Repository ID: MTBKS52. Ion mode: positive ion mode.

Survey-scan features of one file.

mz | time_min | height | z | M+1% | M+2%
142.992 | 15.36 | 3.1e1 | - | - | -
614.550 | 15.36 | 3.0e1 | - | - | -
991.568 | 15.36 | 2.7e1 | - | - | -
110.021 | 15.36 | 2.1e1 | - | - | -
663.674 | 15.36 | 1.8e1 | - | - | -
112.086 | 15.36 | 1.6e1 | - | - | -
542.218 | 15.37 | 3.5e1 | - | - | -
548.519 | 15.37 | 3.1e1 | - | - | -
633.612 | 15.37 | 2.6e1 | - | - | -
498.511 | 15.37 | 2.4e1 | - | - | -
570.618 | 15.37 | 1.7e1 | - | - | -
167.992 | 15.37 | 1.5e1 | - | - | -
183.968 | 15.37 | 1.3e1 | - | - | -
485.499 | 15.37 | 1.3e1 | - | - | -
617.589 | 15.37 | 1.2e1 | - | - | -
154.969 | 15.37 | 9.1e0 | - | - | -
580.212 | 15.37 | 3.4e1 | - | - | -
644.611 | 15.37 | 3.0e1 | - | - | -
486.295 | 15.37 | 2.0e1 | - | - | -
530.355 | 15.37 | 1.7e1 | - | - | -
566.565 | 15.38 | 5.5e1 | - | - | -
245.888 | 15.38 | 4.8e1 | - | - | -
568.589 | 15.38 | 3.9e1 | - | - | -
496.485 | 15.38 | 3.6e1 | - | - | -
539.546 | 15.38 | 2.7e1 | - | - | -
244.892 | 15.38 | 1.7e1 | - | - | -
530.463 | 15.38 | 1.6e1 | - | - | -
522.514 | 15.39 | 3.9e1 | - | - | -
604.588 | 15.39 | 3.5e1 | - | - | -
632.624 | 15.39 | 3.4e1 | - | - | -
662.647 | 15.39 | 2.9e1 | - | - | -
338.352 | 15.39 | 2.6e1 | - | - | -
114.020 | 15.39 | 2.3e1 | - | - | -
574.547 | 15.40 | 4.2e1 | - | - | -
664.668 | 15.40 | 3.3e1 | - | - | -
637.633 | 15.40 | 2.2e1 | - | - | -
550.540 | 15.41 | 5.4e1 | - | - | -
606.599 | 15.41 | 4.1e1 | - | - | -
146.981 | 15.41 | 2.7e1 | - | - | -
113.520 | 15.41 | 1.5e1 | - | - | -
634.632 | 15.42 | 4.9e1 | - | - | -
534.506 | 15.42 | 4.1e1 | - | - | -
338.347 | 15.42 | 3.7e1 | 1 | 35 | -
646.622 | 15.42 | 3.2e1 | - | - | -
641.155 | 15.42 | 2.2e1 | - | - | -
518.470 | 15.42 | 1.8e1 | - | - | -
244.883 | 15.42 | 1.6e1 | - | - | -
643.605 | 15.42 | 1.5e1 | - | - | -
536.526 | 15.42 | 5.2e1 | - | - | -
594.603 | 15.42 | 4.8e1 | - | - | -
554.570 | 15.42 | 4.1e1 | - | - | -
605.596 | 15.42 | 3.0e1 | - | - | -
607.594 | 15.42 | 2.4e1 | - | - | -
715.206 | 15.42 | 2.0e1 | - | - | -
678.698 | 15.42 | 1.9e1 | - | - | -
156.994 | 15.42 | 1.5e1 | - | - | -
653.691 | 15.42 | 1.4e1 | - | - | -
609.192 | 15.42 | 9.1e0 | - | - | -
538.535 | 15.43 | 5.6e1 | - | - | -
564.547 | 15.43 | 5.3e1 | - | - | -
552.552 | 15.43 | 5.0e1 | - | - | -
551.533 | 15.43 | 3.3e1 | - | - | -
537.521 | 15.43 | 2.6e1 | - | - | -
138.979 | 15.43 | 2.5e1 | - | - | -
468.284 | 15.43 | 2.1e1 | - | - | -
641.602 | 15.43 | 1.8e1 | - | - | -
117.959 | 15.43 | 1.8e1 | - | - | -
712.683 | 15.43 | 1.6e1 | - | - | -
667.689 | 15.43 | 1.4e1 | - | - | -
516.335 | 15.43 | 1.2e1 | - | - | -
562.532 | 15.44 | 5.6e1 | - | - | -
582.228 | 15.44 | 2.0e1 | - | - | -
526.544 | 15.45 | 4.1e1 | 1 | 41 | -
142.997 | 15.45 | 2.9e1 | - | - | -
114.019 | 15.45 | 2.4e1 | - | - | -
600.538 | 15.45 | 2.4e1 | - | - | -
684.642 | 15.45 | 1.8e1 | - | - | -
110.021 | 15.45 | 1.5e1 | - | - | -
185.991 | 15.45 | 1.3e1 | - | - | -
137.965 | 15.45 | 1.0e1 | - | - | -
693.722 | 15.45 | 1.0e1 | - | - | -
578.571 | 15.46 | 5.4e1 | - | - | -
256.921 | 15.46 | 2.3e1 | - | - | -
629.189 | 15.46 | 1.2e1 | - | - | -
606.609 | 15.47 | 5.2e1 | - | - | -
536.521 | 15.47 | 5.0e1 | - | - | -
524.513 | 15.47 | 3.9e1 | - | - | -
512.522 | 15.47 | 3.8e1 | - | - | -
636.644 | 15.47 | 3.6e1 | - | - | -
567.582 | 15.47 | 3.2e1 | - | - | -
577.561 | 15.47 | 2.7e1 | - | - | -
535.493 | 15.47 | 2.5e1 | - | - | -
547.508 | 15.47 | 1.8e1 | - | - | -
604.591 | 15.48 | 4.1e1 | - | - | -
674.660 | 15.48 | 2.3e1 | - | - | -
558.519 | 15.48 | 1.8e1 | - | - | -
470.475 | 15.48 | 1.6e1 | - | - | -
538.198 | 15.48 | 1.4e1 | - | - | -
689.694 | 15.48 | 1.3e1 | - | - | -
650.670 | 15.48 | 3.8e1 | - | - | -
553.557 | 15.48 | 3.2e1 | - | - | -
593.594 | 15.48 | 2.7e1 | - | - | -
302.985 | 15.48 | 2.4e1 | - | - | -
102.132 | 15.48 | 2.1e1 | - | - | -
509.289 | 15.48 | 2.0e1 | - | - | -
704.698 | 15.48 | 2.0e1 | - | - | -
182.192 | 15.48 | 1.9e1 | - | - | -
589.539 | 15.48 | 1.7e1 | - | - | -
519.495 | 15.48 | 1.3e1 | - | - | -
606.595 | 15.49 | 5.2e1 | - | - | -
186.984 | 15.49 | 4.8e1 | - | - | -
676.672 | 15.49 | 3.1e1 | - | - | -
579.565 | 15.49 | 3.0e1 | - | - | -
572.522 | 15.49 | 2.5e1 | - | - | -
100.961 | 15.49 | 1.9e1 | - | - | -
631.601 | 15.49 | 1.7e1 | - | - | -
570.479 | 15.49 | 1.3e1 | - | - | -
622.631 | 15.50 | 5.6e1 | - | - | -
646.637 | 15.50 | 3.9e1 | - | - | -
588.560 | 15.50 | 3.8e1 | - | - | -
586.539 | 15.50 | 2.6e1 | - | - | -
528.545 | 15.50 | 2.1e1 | - | - | -
928.251 | 15.50 | 1.2e1 | - | - | -
284.917 | 15.51 | 3.9e1 | - | - | -
526.536 | 15.51 | 3.6e1 | - | - | -
614.567 | 15.51 | 2.8e1 | - | - | -
165.995 | 15.51 | 2.8e1 | - | - | -
635.644 | 15.51 | 2.4e1 | - | - | -
629.588 | 15.51 | 1.6e1 | - | - | -
637.304 | 15.51 | 1.2e1 | - | - | -
167.993 | 15.51 | 1.1e1 | - | - | -
182.965 | 15.52 | 5.8e1 | - | - | -
636.657 | 15.52 | 5.1e1 | - | - | -
596.606 | 15.52 | 4.4e1 | - | - | -
616.590 | 15.52 | 3.6e1 | 1 | 58 | -
560.524 | 15.52 | 3.1e1 | - | - | -
621.618 | 15.52 | 2.6e1 | - | - | -
651.660 | 15.52 | 2.0e1 | - | - | -
117.962 | 15.52 | 1.3e1 | - | - | -
538.533 | 15.53 | 5.0e1 | - | - | -
338.353 | 15.53 | 4.1e1 | - | - | -
551.540 | 15.53 | 3.3e1 | - | - | -
484.497 | 15.53 | 2.2e1 | - | - | -
286.912 | 15.53 | 2.0e1 | - | - | -
506.468 | 15.53 | 1.9e1 | - | - | -
241.897 | 15.53 | 1.7e1 | - | - | -
101.966 | 15.53 | 1.5e1 | - | - | -
698.673 | 15.53 | 1.4e1 | - | - | -
544.214 | 15.53 | 1.1e1 | - | - | -
610.623 | 15.53 | 4.3e1 | 1 | 46 | -
646.626 | 15.53 | 4.1e1 | - | - | -
334.317 | 15.53 | 3.9e1 | - | - | -
546.502 | 15.53 | 2.8e1 | - | - | -
102.128 | 15.53 | 1.7e1 | - | - | -
604.582 | 15.54 | 5.4e1 | - | - | -
245.886 | 15.54 | 4.3e1 | - | - | -
223.992 | 15.54 | 3.7e1 | - | - | -
115.970 | 15.54 | 3.6e1 | - | - | -
537.529 | 15.54 | 2.7e1 | - | - | -
482.470 | 15.54 | 2.5e1 | - | - | -
702.690 | 15.54 | 2.1e1 | - | - | -
575.539 | 15.54 | 2.1e1 | - | - | -
100.958 | 15.54 | 1.3e1 | - | - | -
112.972 | 15.54 | 1.1e1 | - | - | -
314.286 | 15.55 | 4.4e1 | - | - | -
609.620 | 15.55 | 2.3e1 | - | - | -
712.661 | 15.55 | 1.4e1 | - | - | -
522.517 | 15.56 | 4.3e1 | - | - | -
145.959 | 15.56 | 4.0e1 | - | - | -
565.553 | 15.56 | 3.4e1 | - | - | -
113.968 | 15.56 | 1.1e1 | - | - | -
590.564 | 15.57 | 4.9e1 | - | - | -
510.503 | 15.57 | 4.4e1 | - | - | -
588.553 | 15.57 | 3.7e1 | - | - | -
565.567 | 15.57 | 3.6e1 | - | - | -
624.654 | 15.57 | 3.6e1 | - | - | -
666.673 | 15.57 | 2.8e1 | - | - | -
542.212 | 15.57 | 2.1e1 | - | - | -
647.641 | 15.57 | 2.0e1 | - | - | -
623.632 | 15.57 | 2.0e1 | - | - | -
555.559 | 15.57 | 1.9e1 | - | - | -
103.956 | 15.57 | 1.8e1 | - | - | -
692.723 | 15.57 | 1.3e1 | - | - | -
141.987 | 15.58 | 6.0e1 | - | - | -
594.595 | 15.58 | 5.3e1 | - | - | -
634.628 | 15.58 | 4.9e1 | - | - | -
284.922 | 15.58 | 2.9e1 | - | - | -
628.589 | 15.58 | 2.7e1 | - | - | -
112.090 | 15.58 | 1.3e1 | - | - | -
616.575 | 15.59 | 3.2e1 | - | - | -
600.564 | 15.59 | 3.0e1 | - | - | -
714.703 | 15.59 | 1.8e1 | - | - | -
256.916 | 15.59 | 1.6e1 | - | - | -
137.966 | 15.59 | 1.3e1 | - | - | -
493.459 | 15.59 | 1.0e1 | - | - | -
576.558 | 15.59 | 5.7e1 | - | - | -
593.583 | 15.59 | 3.5e1 | - | - | -
672.648 | 15.59 | 2.9e1 | 1 | 45 | -
544.495 | 15.59 | 1.5e1 | - | - | -
167.989 | 15.59 | 1.1e1 | - | - | -
141.000 | 15.60 | 5.5e1 | - | - | -
540.550 | 15.60 | 4.6e1 | - | - | -
539.545 | 15.60 | 3.7e1 | - | - | -
467.286 | 15.60 | 3.1e1 | - | - | -
542.582 | 15.60 | 2.4e1 | - | - | -
649.643 | 15.60 | 2.1e1 | - | - | -
651.681 | 15.60 | 2.1e1 | - | - | -
586.539 | 15.60 | 1.9e1 | - | - | -
645.613 | 15.60 | 1.8e1 | - | - | -
528.550 | 15.60 | 1.7e1 | - | - | -
110.022 | 15.60 | 1.5e1 | - | - | -
413.282 | 15.60 | 1.1e1 | - | - | -
548.525 | 15.61 | 5.5e1 | - | - | -
638.668 | 15.61 | 3.3e1 | - | - | -
687.649 | 15.61 | 1.9e1 | - | - | -
273.176 | 15.61 | 1.6e1 | - | - | -
530.350 | 15.61 | 1.1e1 | - | - | -
552.559 | 15.62 | 6.1e1 | - | - | -
574.535 | 15.62 | 3.8e1 | - | - | -
602.578 | 15.62 | 3.5e1 | - | - | -
532.501 | 15.62 | 2.5e1 | - | - | -
480.458 | 15.62 | 2.0e1 | - | - | -
606.608 | 15.63 | 5.6e1 | - | - | -
634.640 | 15.63 | 5.3e1 | - | - | -
509.288 | 15.63 | 1.9e1 | - | - | -
538.540 | 15.64 | 6.1e1 | - | - | -
182.969 | 15.64 | 6.0e1 | - | - | -
534.511 | 15.64 | 4.1e1 | - | - | -
588.541 | 15.64 | 3.7e1 | - | - | -
605.589 | 15.64 | 3.6e1 | - | - | -
674.677 | 15.64 | 2.7e1 | - | - | -
663.664 | 15.64 | 2.0e1 | - | - | -
709.131 | 15.64 | 1.3e1 | - | - | -
171.150 | 15.64 | 1.2e1 | - | - | -
539.215 | 15.64 | 1.2e1 | - | - | -
115.966 | 15.64 | 3.6e1 | - | - | -
494.472 | 15.64 | 2.8e1 | - | - | -
633.615 | 15.64 | 2.6e1 | - | - | -
537.520 | 15.64 | 2.4e1 | - | - | -
138.980 | 15.64 | 2.0e1 | - | - | -
706.713 | 15.64 | 1.8e1 | - | - | -
486.502 | 15.64 | 1.2e1 | - | - | -
618.601 | 15.65 | 4.8e1 | - | - | -
526.539 | 15.65 | 4.3e1 | - | - | -
548.516 | 15.65 | 4.3e1 | - | - | -
666.684 | 15.65 | 3.6e1 | - | - | -
512.521 | 15.65 | 3.6e1 | - | - | -
644.621 | 15.65 | 3.0e1 | - | - | -
136.026 | 15.65 | 2.6e1 | - | - | -
114.017 | 15.65 | 2.0e1 | - | - | -
511.508 | 15.65 | 1.8e1 | - | - | -
479.447 | 15.65 | 1.1e1 | - | - | -
157.088 | 15.65 | 1.1e1 | - | - | -
435.247 | 15.65 | 9.9e0 | - | - | -
538.533 | 15.66 | 5.8e1 | - | - | -
589.559 | 15.66 | 2.1e1 | - | - | -
698.654 | 15.66 | 1.6e1 | - | - | -
550.545 | 15.67 | 5.9e1 | - | - | -
223.996 | 15.67 | 4.3e1 | - | - | -
245.881 | 15.67 | 3.4e1 | - | - | -
546.509 | 15.67 | 2.8e1 | - | - | -
615.564 | 15.67 | 2.2e1 | - | - | -
668.640 | 15.67 | 2.1e1 | - | - | -
640.590 | 15.67 | 1.7e1 | - | - | -
495.491 | 15.67 | 1.2e1 | - | - | -
536.521 | 15.68 | 5.0e1 | - | - | -
602.561 | 15.68 | 4.5e1 | - | - | -
621.623 | 15.68 | 2.9e1 | - | - | -
117.961 | 15.68 | 1.3e1 | - | - | -
508.282 | 15.69 | 3.8e1 | - | - | -
724.669 | 15.69 | 1.3e1 | - | - | -
758.707 | 15.69 | 9.8e0 | - | - | -
748.773 | 15.69 | 9.8e0 | - | - | -
634.627 | 15.70 | 6.1e1 | - | - | -
524.522 | 15.70 | 5.6e1 | - | - | -
555.581 | 15.70 | 3.1e1 | - | - | -
535.513 | 15.70 | 2.2e1 | - | - | -
103.960 | 15.70 | 1.9e1 | - | - | -
590.563 | 15.70 | 5.8e1 | - | - | -
568.589 | 15.70 | 5.6e1 | - | - | -
644.615 | 15.70 | 4.1e1 | 1 | 63 | -
624.654 | 15.70 | 3.5e1 | - | - | -
656.608 | 15.70 | 2.8e1 | - | - | -
138.979 | 15.70 | 2.5e1 | - | - | -
114.017 | 15.70 | 1.7e1 | - | - | -
110.021 | 15.70 | 1.5e1 | - | - | -
112.083 | 15.70 | 1.4e1 | - | - | -
492.452 | 15.70 | 1.3e1 | - | - | -
763.445 | 15.71 | 5.9e1 | - | - | -
662.658 | 15.71 | 4.2e1 | - | - | -
577.551 | 15.71 | 3.3e1 | - | - | -
605.599 | 15.71 | 3.3e1 | - | - | -
581.587 | 15.71 | 3.0e1 | - | - | -
284.915 | 15.71 | 2.9e1 | - | - | -
532.493 | 15.71 | 2.4e1 | - | - | -
542.578 | 15.71 | 2.1e1 | - | - | -
680.713 | 15.71 | 1.9e1 | - | - | -
102.090 | 15.71 | 1.9e1 | - | - | -
509.296 | 15.71 | 1.6e1 | - | - | -
146.985 | 15.72 | 3.6e1 | - | - | -
633.602 | 15.72 | 2.7e1 | - | - | -
603.577 | 15.72 | 2.7e1 | - | - | -
102.131 | 15.72 | 2.3e1 | - | - | -
470.468 | 15.72 | 2.0e1 | - | - | -
715.199 | 15.72 | 1.9e1 | - | - | -
627.570 | 15.72 | 1.7e1 | - | - | -
456.458 | 15.72 | 1.2e1 | - | - | -
442.457 | 15.72 | 9.1e0 | - | - | -
841.530 | 15.73 | 6.0e1 | - | - | -
758.489 | 15.73 | 3.9e1 | - | - | -
567.571 | 15.73 | 3.5e1 | - | - | -
702.694 | 15.73 | 3.3e1 | - | - | -
706.730 | 15.73 | 1.7e1 | - | - | -
604.592 | 15.74 | 5.6e1 | - | - | -
648.648 | 15.74 | 5.1e1 | - | - | -
562.545 | 15.74 | 4.8e1 | - | - | -
579.569 | 15.74 | 4.3e1 | - | - | -
494.476 | 15.74 | 2.6e1 | - | - | -
165.995 | 15.74 | 2.3e1 | - | - | -
718.714 | 15.74 | 1.8e1 | - | - | -
598.506 | 15.74 | 1.6e1 | - | - | -
141.984 | 15.75 | 4.9e1 | - | - | -
646.630 | 15.75 | 4.2e1 | - | - | -
528.550 | 15.75 | 2.2e1 | - | - | -
720.714 | 15.75 | 1.6e1 | - | - | -
149.026 | 15.75 | 1.1e1 | - | - | -
632.619 | 15.75 | 4.5e1 | - | - | -
565.556 | 15.75 | 4.2e1 | - | - | -
510.503 | 15.75 | 4.1e1 | - | - | -
630.602 | 15.75 | 3.8e1 | - | - | -
621.609 | 15.75 | 3.3e1 | - | - | -
339.355 | 15.75 | 2.9e1 | - | - | -
365.271 | 15.75 | 2.7e1 | - | - | -
529.261 | 15.75 | 2.0e1 | - | - | -
659.637 | 15.75 | 1.8e1 | - | - | -
691.698 | 15.75 | 1.8e1 | - | - | -
182.199 | 15.75 | 1.7e1 | - | - | -
643.596 | 15.75 | 1.6e1 | - | - | -
558.500 | 15.76 | 2.9e1 | - | - | -
521.495 | 15.76 | 2.6e1 | - | - | -
532.488 | 15.76 | 2.3e1 | - | - | -
471.255 | 15.76 | 2.2e1 | - | - | -
485.295 | 15.76 | 1.9e1 | - | - | -
636.649 | 15.77 | 4.8e1 | - | - | -
596.610 | 15.77 | 4.6e1 | - | - | -
623.630 | 15.77 | 3.2e1 | - | - | -
569.589 | 15.77 | 2.3e1 | - | - | -
928.274 | 15.77 | 1.2e1 | - | - | -
435.264 | 15.77 | 1.2e1 | - | - | -
716.194 | 15.77 | 1.2e1 | - | - | -
140.998 | 15.78 | 6.0e1 | - | - | -
600.556 | 15.78 | 3.0e1 | - | - | -
617.577 | 15.78 | 2.9e1 | - | - | -
509.493 | 15.78 | 2.5e1 | - | - | -
523.505 | 15.78 | 2.4e1 | - | - | -
700.668 | 15.78 | 2.4e1 | - | - | -
483.473 | 15.78 | 1.4e1 | - | - | -
644.608 | 15.79 | 4.4e1 | - | - | -
534.503 | 15.79 | 4.0e1 | - | - | -
616.576 | 15.79 | 4.0e1 | - | - | -
356.194 | 15.79 | 3.9e1 | - | - | -
245.883 | 15.79 | 3.0e1 | - | - | -
670.619 | 15.79 | 2.6e1 | - | - | -
136.029 | 15.79 | 2.5e1 | - | - | -
314.282 | 15.79 | 1.9e1 | - | - | -
337.281 | 15.79 | 1.7e1 | - | - | -
689.688 | 15.79 | 1.4e1 | - | - | -
618.599 | 15.80 | 5.1e1 | - | - | -
610.634 | 15.80 | 5.0e1 | - | - | -
577.561 | 15.80 | 4.4e1 | - | - | -
692.704 | 15.80 | 2.5e1 | - | - | -
556.589 | 15.80 | 2.1e1 | - | - | -
684.660 | 15.80 | 2.1e1 | - | - | -
422.360 | 15.80 | 9.9e0 | - | - | -
620.621 | 15.80 | 6.1e1 | - | - | -
660.641 | 15.80 | 4.3e1 | - | - | -
574.544 | 15.80 | 3.7e1 | - | - | -
605.583 | 15.80 | 3.7e1 | - | - | -
250.187 | 15.80 | 2.1e1 | - | - | -
102.127 | 15.80 | 2.0e1 | - | - | -
573.523 | 15.80 | 2.0e1 | - | - | -
443.345 | 15.80 | 1.5e1 | - | - | -
714.698 | 15.80 | 1.5e1 | - | - | -
729.686 | 15.80 | 1.1e1 | - | - | -
602.573 | 15.81 | 4.7e1 | - | - | -
664.669 | 15.81 | 4.3e1 | - | - | -
537.519 | 15.81 | 3.5e1 | - | - | -
672.649 | 15.81 | 3.3e1 | - | - | -
612.545 | 15.81 | 2.1e1 | - | - | -
507.470 | 15.81 | 1.8e1 | - | - | -
112.089 | 15.81 | 1.6e1 | - | - | -
632.606 | 15.82 | 4.6e1 | - | - | -
644.621 | 15.82 | 4.3e1 | - | - | -
593.582 | 15.82 | 4.1e1 | - | - | -
647.639 | 15.82 | 3.3e1 | - | - | -
470.475 | 15.82 | 2.0e1 | - | - | -
668.603 | 15.82 | 1.6e1 | - | - | -
557.491 | 15.82 | 1.2e1 | - | - | -
540.552 | 15.83 | 6.1e1 | - | - | -
618.609 | 15.83 | 5.6e1 | - | - | -
